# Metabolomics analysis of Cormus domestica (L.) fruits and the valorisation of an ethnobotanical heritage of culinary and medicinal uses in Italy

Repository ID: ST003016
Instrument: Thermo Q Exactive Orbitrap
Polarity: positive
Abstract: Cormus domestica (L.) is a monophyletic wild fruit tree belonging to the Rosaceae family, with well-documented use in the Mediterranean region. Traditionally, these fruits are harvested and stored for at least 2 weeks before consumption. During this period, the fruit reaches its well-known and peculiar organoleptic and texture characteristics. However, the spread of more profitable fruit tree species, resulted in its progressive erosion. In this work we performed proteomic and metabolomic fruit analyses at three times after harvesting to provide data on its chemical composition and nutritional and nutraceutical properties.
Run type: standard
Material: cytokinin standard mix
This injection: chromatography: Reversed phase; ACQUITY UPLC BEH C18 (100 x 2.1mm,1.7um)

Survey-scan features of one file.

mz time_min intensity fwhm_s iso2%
367.245 8.92 8.0e5 8 -
329.209 8.94 3.7e5 4 -
243.195 8.94 3.7e5 6 -
257.211 8.95 6.6e5 5 -
265.156 8.95 3.6e5 2 -
265.177 8.95 1.3e6 5 -
294.206 8.95 1.2e6 3 -
198.185 8.95 1.1e6 3 -
220.167 8.95 7.6e5 3 -
347.125 8.95 7.0e5 3 -
191.179 8.95 6.9e5 3 -
331.188 8.95 6.3e5 3 -
336.253 8.95 4.3e5 2 -
223.205 8.95 3.6e5 2 -
306.206 8.95 3.5e5 2 -
221.117 8.96 1.5e6 2 -
315.135 8.96 3.5e5 2 -
203.107 8.96 3.4e5 2 -
273.146 8.96 3.0e5 3 -
115.039 8.97 4.4e5 6 -
259.130 8.97 9.0e5 3 -
283.188 8.97 4.7e5 4 -
315.156 8.97 4.4e5 3 -
105.033 8.97 4.1e5 4 -
229.180 8.98 2.8e5 9 -
267.157 8.98 1.3e6 5 -
319.224 8.99 3.7e5 5 -
127.075 8.99 2.8e5 11 -
311.162 8.99 1.3e6 3 -
116.982 8.99 3.1e5 5 -
289.179 9.00 7.8e5 6 -
325.162 9.00 4.2e5 3 -
398.311 9.00 3.5e5 2 -
163.133 9.00 3.1e5 13 -
241.156 9.00 2.7e5 2 -
263.162 9.02 6.9e5 4 -
275.116 9.02 6.8e5 3 -
143.034 9.02 4.9e5 5 -
261.137 9.02 4.7e5 3 -
277.110 9.02 4.5e5 2 -
285.104 9.02 4.5e5 2 -
291.157 9.02 4.0e5 4 -
259.167 9.03 1.6e6 3 -
269.172 9.03 1.4e6 3 -
221.151 9.03 5.5e5 3 -
200.201 9.03 2.8e5 5 -
347.219 9.03 2.7e5 5 -
181.158 9.03 2.7e5 11 -
231.135 9.04 6.3e5 3 -
209.154 9.04 9.6e5 3 -
153.127 9.04 5.5e5 4 -
265.156 9.04 4.3e5 3 -
325.198 9.05 2.2e6 3 -
191.179 9.05 9.8e5 3 -
135.117 9.05 5.9e5 3 -
209.190 9.05 5.7e5 3 -
223.205 9.05 4.5e5 3 -
297.146 9.05 4.2e5 3 -
229.227 9.05 3.8e5 3 -
267.039 9.05 3.3e5 90 -
452.870 9.05 6.8e5 3 -
335.183 9.05 5.8e5 3 -
454.867 9.05 5.2e5 3 -
450.873 9.05 2.9e5 2 -
285.146 9.05 2.8e5 4 -
221.190 9.06 9.6e5 3 -
115.039 9.07 4.2e5 6 -
143.033 9.07 3.7e5 2 -
383.167 9.07 2.9e5 2 -
145.049 9.07 2.0e6 8 -
261.182 9.07 6.7e5 4 -
283.224 9.07 3.5e5 14 -
127.075 9.07 2.7e5 5 -
241.177 9.08 6.9e5 3 -
343.209 9.08 3.8e5 2 -
225.182 9.09 4.2e5 13 -
149.018 9.09 4.0e5 19 -
116.990 9.09 3.4e5 15 -
292.225 9.09 5.1e5 5 -
259.130 9.11 6.3e5 3 -
143.034 9.11 4.0e5 6 -
336.141 9.11 3.2e5 2 -
320.243 9.11 3.0e5 2 -
325.198 9.12 2.8e6 3 -
245.175 9.12 4.3e5 3 -
272.258 9.12 4.1e5 3 -
243.195 9.12 3.1e5 9 -
349.060 9.13 1.2e6 3 -
327.078 9.13 7.5e5 3 -
127.074 9.14 2.8e5 5 -
267.193 9.15 7.1e5 8 -
238.216 9.15 5.1e5 2 -
379.115 9.15 3.6e5 2 -
235.169 9.16 1.7e6 3 -
153.070 9.16 4.5e5 188 -
257.151 9.16 2.8e5 2 -
331.188 9.17 1.3e6 3 -
345.275 9.17 3.3e5 2 -
365.136 9.17 2.2e6 3 -
163.075 9.17 7.6e5 3 -
293.209 9.17 6.5e5 4 -
309.182 9.17 6.5e5 3 -
143.034 9.17 4.2e5 5 -
338.266 9.18 3.1e5 2 -
271.167 9.19 1.8e6 3 -
337.075 9.19 9.7e5 17 -
161.096 9.19 8.0e5 3 -
263.198 9.19 7.7e5 6 -
241.216 9.19 5.0e5 17 -
203.107 9.19 3.9e5 3 -
223.094 9.19 3.9e5 108 -
349.235 9.21 5.3e5 4 -
149.018 9.21 3.9e5 6 -
186.185 9.21 3.0e5 2 -
337.198 9.22 2.8e5 19 -
255.135 9.22 3.1e5 6 -
287.198 9.23 1.3e6 3 -
245.175 9.23 3.8e5 3 -
265.216 9.23 6.1e5 3 -
223.167 9.24 2.7e5 7 -
116.991 9.24 3.3e5 2 -
301.177 9.25 1.2e6 3 -
378.321 9.25 1.1e6 3 -
261.125 9.25 7.6e5 2 -
383.277 9.25 6.2e5 2 -
296.221 9.25 4.8e5 3 -
381.251 9.25 4.5e5 3 -
143.034 9.25 4.3e5 4 -
337.235 9.25 3.0e5 14 -
327.251 9.25 3.0e5 11 -
281.172 9.26 1.3e6 3 -
119.085 9.26 8.0e5 3 -
240.232 9.26 3.8e5 3 -
273.206 9.26 3.4e5 3 -
259.190 9.26 3.1e5 4 -
294.240 9.26 4.3e5 4 -
254.248 9.27 2.9e5 32 -
371.277 9.27 2.8e5 8 -
143.033 9.28 3.5e5 6 -
311.219 9.29 4.5e5 4 -
115.039 9.29 4.3e5 8 -
267.157 9.29 1.7e6 3 -
219.174 9.29 9.4e5 4 -
245.175 9.30 4.2e5 3 -
116.990 9.30 3.6e5 17 -
415.303 9.30 3.0e5 7 -
271.227 9.31 4.5e5 4 -
149.018 9.31 3.5e5 11 -
221.151 9.32 1.3e6 3 -
457.277 9.33 1.0e6 3 -
286.310 9.33 7.4e5 3 -
251.200 9.33 8.0e5 3 -
338.266 9.33 6.0e5 2 -
335.219 9.33 4.1e5 8 -
291.193 9.34 1.1e6 4 -
105.033 9.34 5.2e5 5 -
257.211 9.34 3.3e5 9 -
381.261 9.35 1.8e6 4 -
343.154 9.35 1.3e6 4 -
381.110 9.35 5.5e5 4 -
388.212 9.35 3.1e5 4 -
185.057 9.35 1.2e6 3 -
177.091 9.35 7.1e5 3 -
360.180 9.35 5.9e5 4 -
413.287 9.35 5.8e5 3 -
225.148 9.35 3.8e5 3 -
164.947 9.35 3.6e5 383 -
241.179 9.35 2.9e5 12 -
379.245 9.36 2.4e6 3 -
268.191 9.36 6.4e5 3 -
283.188 9.36 6.0e5 3 -
171.138 9.36 5.4e5 4 -
143.034 9.36 4.2e5 4 -
200.201 9.36 1.8e6 3 -
222.183 9.36 9.4e5 2 -
307.188 9.37 3.7e5 6 -
221.115 9.37 2.8e5 4 -
347.219 9.38 4.8e5 6 -
284.222 9.38 1.5e6 3 -
312.253 9.38 1.5e6 3 -
175.112 9.38 1.1e6 3 -
349.141 9.38 1.1e6 2 -
193.122 9.38 8.1e5 3 -
278.211 9.38 5.4e5 3 -
220.112 9.38 5.2e5 4 -
351.148 9.38 3.7e5 2 -
115.039 9.38 3.5e5 4 -
357.165 9.38 3.2e5 2 -
305.151 9.39 2.2e6 2 10
255.193 9.39 1.8e6 5 -
177.127 9.39 1.5e6 3 -
191.143 9.39 7.1e5 3 -
207.174 9.39 3.6e5 18 -
233.211 9.39 3.6e5 3 -
305.208 9.39 3.4e5 10 -
133.065 9.39 2.9e5 2 -
159.990 9.39 2.7e5 201 -
298.238 9.39 1.1e6 3 -
273.182 9.40 1.4e6 3 -
255.243 9.41 1.8e6 3 -
